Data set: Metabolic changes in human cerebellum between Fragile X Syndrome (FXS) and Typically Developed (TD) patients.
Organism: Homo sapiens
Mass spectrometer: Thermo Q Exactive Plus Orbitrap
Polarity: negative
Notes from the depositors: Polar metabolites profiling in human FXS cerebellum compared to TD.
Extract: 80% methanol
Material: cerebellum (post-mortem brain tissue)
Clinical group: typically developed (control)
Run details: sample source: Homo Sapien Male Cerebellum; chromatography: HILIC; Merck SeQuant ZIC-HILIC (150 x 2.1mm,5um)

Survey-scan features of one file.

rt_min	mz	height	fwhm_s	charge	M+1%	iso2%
8.48	99.044	5.2e4	28	-	-	-
8.48	130.040	4.0e4	7	-	-	-
8.48	459.046	3.7e4	19	-	-	-
8.48	260.971	3.6e4	13	-	-	-
8.48	216.024	3.3e4	7	-	-	-
8.48	100.003	3.0e4	16	-	-	-
8.48	137.035	3.0e4	13	-	-	-
8.48	172.957	2.4e4	10	-	-	-
8.48	125.060	2.3e4	6	-	-	-
8.48	312.937	2.2e4	13	-	-	-
8.48	404.105	8.6e4	16	1	20	-
8.50	234.872	1.5e5	20	-	-	-
8.50	239.871	9.6e4	20	-	-	-
8.50	682.129	4.2e4	13	1	24	-
8.50	213.149	3.9e4	26	-	-	-
8.50	200.895	3.2e4	9	-	-	-
8.50	96.976	3.2e4	71	-	-	-
8.50	340.125	3.0e4	77	-	-	-
8.50	122.024	2.9e4	23	-	-	-
8.50	74.992	2.8e4	12	-	-	-
8.50	199.097	2.6e4	17	-	-	-
8.50	126.055	2.5e4	19	-	-	-
8.50	340.796	2.2e4	17	-	-	-
8.50	334.798	2.1e4	6	-	-	-
8.51	236.870	7.9e4	25	-	-	-
8.53	95.979	5.6e4	142	-	-	-
8.53	234.839	3.7e4	12	-	-	-
8.53	134.912	3.6e4	23	-	-	-
8.53	122.966	3.3e4	10	-	-	-
8.53	197.154	2.4e4	9	-	-	-
8.53	115.050	2.2e4	6	-	-	-
8.55	146.965	2.1e5	12	-	-	-
8.55	144.066	9.3e4	17	-	-	-
8.55	170.045	7.8e4	15	-	-	-
8.55	210.038	5.8e4	10	-	-	-
8.55	138.910	4.0e4	15	-	-	-
8.55	201.906	3.6e4	10	-	-	-
8.55	219.992	3.2e4	15	-	-	-
8.55	220.147	3.1e4	4	-	-	-
8.55	156.920	3.0e4	9	-	-	-
8.55	206.046	2.9e4	12	-	-	-
8.55	175.986	2.2e4	7	-	-	-
8.56	237.871	1.5e5	20	-	-	-
8.58	242.873	8.5e4	23	-	-	-
8.58	144.975	3.5e4	67	-	-	-
8.58	168.102	3.4e4	19	-	-	-
8.58	116.932	3.1e4	13	-	-	-
8.58	136.918	2.8e4	15	-	-	-
8.58	152.923	2.5e4	17	-	-	-
8.58	263.019	2.3e4	7	-	-	-
8.60	189.012	1.4e5	7	-	-	-
8.60	231.060	1.3e5	6	1	8	-
8.60	161.056	5.2e4	15	-	-	-
8.60	144.027	3.6e4	7	-	-	-
8.60	74.992	3.0e4	9	-	-	-
8.60	166.022	2.9e4	20	-	-	-
8.60	446.152	2.8e4	6	-	-	-
8.60	196.909	2.6e4	6	-	-	-
8.60	256.846	2.4e4	12	-	-	-
8.60	213.143	2.2e4	6	-	-	-
8.63	161.913	1.0e5	22	-	-	-
8.63	204.051	1.0e5	10	-	-	-
8.63	264.998	4.3e4	6	-	-	-
8.63	113.060	3.8e4	145	-	-	-
8.63	223.994	2.9e4	8	-	-	-
8.63	285.988	2.7e4	6	-	-	-
8.63	179.960	2.7e4	7	-	-	-
8.63	236.068	2.6e4	10	-	-	-
8.63	269.024	2.3e4	10	-	-	-
8.63	338.796	2.3e4	16	-	-	-
8.65	195.905	2.1e5	20	-	-	-
8.65	225.099	1.8e5	12	1	12	-
8.65	159.970	1.4e5	9	-	-	-
8.65	231.023	1.0e5	5	-	-	-
8.65	141.959	1.0e5	9	-	-	-
8.65	192.911	9.6e4	17	-	-	-
8.65	177.965	6.9e4	12	-	-	-
8.65	325.025	6.9e4	7	1	10	-
8.65	208.020	5.7e4	7	-	-	-
8.65	285.964	5.6e4	9	-	-	-
8.65	196.903	5.6e4	17	-	-	-
8.65	273.071	5.3e4	6	-	-	-
8.65	272.884	4.2e4	22	-	-	-
8.65	302.073	3.5e4	10	-	-	-
8.65	156.066	3.5e4	16	-	-	-
8.65	111.044	3.3e4	36	-	-	-
8.65	166.028	3.2e4	7	-	-	-
8.65	328.059	3.1e4	10	-	-	-
8.65	110.024	2.7e4	9	-	-	-
8.65	328.017	2.3e4	17	-	-	-
8.66	307.009	1.3e5	10	-	-	-
8.66	234.987	3.0e4	9	-	-	-
8.66	354.004	2.5e4	7	-	-	-
8.67	216.853	1.2e5	12	-	-	-
8.67	184.001	1.2e5	17	-	-	-
8.67	203.960	8.5e4	13	-	-	-
8.67	101.933	7.7e4	10	-	-	-
8.67	132.922	5.0e4	7	-	-	-
8.67	254.079	4.7e4	10	1	9	-
8.67	98.938	3.8e4	9	-	-	-
8.67	299.982	3.3e4	7	-	-	-
8.67	278.993	3.2e4	10	-	-	-
8.67	261.073	3.1e4	9	-	-	-
8.67	108.020	2.9e4	9	-	-	-
8.67	109.933	2.8e4	6	-	-	-
8.67	294.977	2.7e4	9	-	-	-
8.67	111.008	2.5e4	6	-	-	-
8.67	301.938	2.3e4	9	-	-	-
8.67	367.913	2.2e4	12	-	-	-
8.68	406.002	3.6e4	7	1	18	-
8.68	295.094	3.2e4	12	-	-	-
8.68	337.051	2.8e4	12	1	19	-
8.68	375.019	2.3e4	10	-	-	-
8.70	382.101	2.2e5	7	-	-	-
8.70	165.959	2.0e5	6	-	-	-
8.70	181.976	2.0e5	10	-	-	-
8.70	202.981	1.3e5	12	-	-	-
8.70	170.996	9.9e4	19	-	-	-
8.70	199.986	7.8e4	10	-	-	-
8.70	139.980	7.1e4	9	-	-	-
8.70	540.037	6.4e4	7	1	25	31
8.70	147.954	4.5e4	12	-	-	-
8.70	309.004	4.2e4	10	1	34	13
8.70	386.975	4.0e4	10	-	-	-
8.70	135.944	3.4e4	70	-	-	-
8.70	305.019	2.7e4	10	-	-	-
8.70	371.999	2.7e4	13	-	-	-
8.70	243.062	2.5e4	7	-	-	-
8.70	357.036	2.4e4	14	-	-	-
8.70	266.005	2.2e4	6	-	-	-
8.70	353.037	8.9e4	10	1	11	-
8.70	386.131	3.6e4	9	-	-	-
8.70	405.066	3.5e4	10	-	-	-
8.70	369.914	2.7e4	10	-	-	-
8.70	366.914	2.2e4	9	-	-	-
8.72	331.055	2.0e5	10	1	12	6
8.72	371.001	1.9e5	10	-	-	-
8.72	337.063	1.5e5	10	1	10	-
8.72	215.960	1.4e5	9	-	-	-
8.72	247.970	1.2e5	10	-	-	-
8.72	210.910	8.9e4	9	-	-	-
8.72	357.134	8.3e4	10	1	20	-
8.72	488.163	7.5e4	9	1	19	-
8.72	188.067	7.2e4	12	-	-	-
8.72	417.022	6.8e4	9	-	-	-
8.72	372.996	6.8e4	10	1	14	-
8.72	556.165	5.4e4	7	1	29	-
8.72	307.081	5.2e4	9	-	-	-
8.72	203.979	4.4e4	7	-	-	-
8.72	586.058	3.6e4	7	1	58	44
8.72	228.960	3.3e4	10	-	-	-
8.72	518.056	2.8e4	7	-	-	-
8.72	552.992	2.3e4	9	-	-	-
8.73	383.084	1.8e5	9	1	11	-
8.73	276.998	6.9e4	10	-	-	-
8.73	399.058	4.9e4	9	1	13	-
8.73	411.010	3.2e4	9	-	-	-
8.73	383.104	3.2e4	9	-	-	-
8.73	556.011	3.0e4	9	1	27	43
8.73	280.021	2.3e4	10	-	-	-
8.75	361.102	6.7e4	6	-	-	-
8.75	350.016	6.5e4	10	-	-	-
8.75	135.029	5.5e4	29	-	-	-
8.75	293.099	5.3e4	7	-	-	-
8.75	451.087	3.5e4	7	-	-	-
8.75	551.993	3.3e4	10	-	-	-
8.75	425.137	3.2e4	12	-	-	-
8.75	93.000	2.9e4	7	-	-	-
8.75	228.944	2.7e4	7	-	-	-
8.75	220.979	2.4e4	3	-	-	-
8.75	351.014	1.9e5	10	-	-	-
8.75	311.980	3.6e4	9	-	-	-
8.75	553.988	3.1e4	10	1	45	80
8.75	419.017	3.1e4	10	-	-	-
8.75	397.115	2.1e4	10	-	-	-
8.77	110.984	1.4e5	13	-	-	-
8.77	173.967	1.3e5	6	-	-	-
8.77	174.028	1.1e5	7	-	-	-
8.77	174.055	6.5e4	14	-	-	-
8.77	201.965	6.0e4	13	-	-	-
8.77	429.105	4.5e4	7	-	-	-
8.77	564.076	4.1e4	7	1	14	24
8.77	72.008	4.1e4	41	-	-	-
8.77	516.158	4.0e4	9	-	-	-
8.77	389.097	3.0e4	9	-	-	-
8.77	317.057	2.8e4	9	-	-	-
8.77	353.012	2.8e4	10	-	-	-
8.79	129.038	1.5e5	13	-	-	-
8.79	98.023	1.5e5	273	-	-	-
8.79	221.971	1.3e5	9	-	-	-
8.79	146.027	7.8e4	7	-	-	-
8.79	329.112	7.6e4	9	-	-	-
8.79	411.079	6.1e4	8	1	14	-
8.79	160.948	3.3e4	6	-	-	-
8.79	546.050	3.1e4	7	-	-	-
8.79	352.018	3.0e4	12	-	-	-
8.79	233.191	2.3e4	6	-	-	-
8.79	379.009	2.2e4	9	-	-	-
8.80	486.217	2.8e4	16	-	-	-
8.82	84.008	2.0e5	57	-	-	-
